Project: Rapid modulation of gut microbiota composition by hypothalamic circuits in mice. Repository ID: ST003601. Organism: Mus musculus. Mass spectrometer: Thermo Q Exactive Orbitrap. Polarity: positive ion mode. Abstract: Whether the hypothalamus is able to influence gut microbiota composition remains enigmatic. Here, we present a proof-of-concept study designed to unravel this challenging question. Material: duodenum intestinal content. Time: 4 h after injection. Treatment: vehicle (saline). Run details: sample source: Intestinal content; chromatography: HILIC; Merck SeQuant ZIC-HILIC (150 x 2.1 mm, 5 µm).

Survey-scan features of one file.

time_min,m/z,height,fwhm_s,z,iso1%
27.46,232.9116,9.4e4,147,-,-
27.46,96.0574,7.0e4,209,-,-
27.46,114.0345,4.9e4,19,-,-
27.46,211.9519,4.6e4,112,-,-
27.51,81.0648,5.4e4,48,-,-
27.51,114.0997,4.9e4,48,-,-
27.51,81.0260,3.8e4,19,-,-
27.62,107.9668,1.4e6,26,-,-
27.62,84.0807,1.3e6,39,-,-
27.62,84.0574,6.6e5,205,-,-
27.62,66.0340,2.7e5,16,-,-
27.67,79.9898,4.4e5,22,-,-
27.67,84.0443,7.5e4,58,-,-
27.72,115.0695,9.1e5,109,-,-
27.78,83.0400,2.5e5,32,-,-
27.78,95.0635,6.1e4,42,-,-
27.83,130.0863,1.5e6,61,-,-
27.83,82.0481,8.2e5,16,-,-
27.83,66.0340,2.3e5,35,-,-
27.83,224.8921,3.8e4,173,-,-
27.88,74.0965,8.9e5,45,-,-
27.88,212.1029,4.0e4,622,-,-
27.94,83.0806,2.6e5,22,-,-
27.94,114.0623,1.3e5,109,-,-
28.05,174.9533,6.8e4,208,-,-
28.05,134.0712,4.1e4,83,-,-
28.05,480.3680,3.5e4,89,-,-
28.05,283.1034,3.5e4,192,-,-
28.10,94.0525,5.6e5,128,1,10
28.10,145.9855,8.0e4,295,-,-
28.10,166.0724,3.9e4,228,-,-
28.15,76.0394,5.9e5,29,-,-
28.15,60.0447,5.8e5,26,-,-
28.15,181.0971,4.1e4,119,-,-
28.20,130.0863,1.7e6,22,-,-
28.20,116.0706,1.5e6,32,-,-
28.20,107.9668,1.2e6,19,-,-
28.20,104.0706,8.9e5,102,-,-
28.20,82.0481,8.2e5,19,-,-
28.20,108.0682,6.1e5,35,-,-
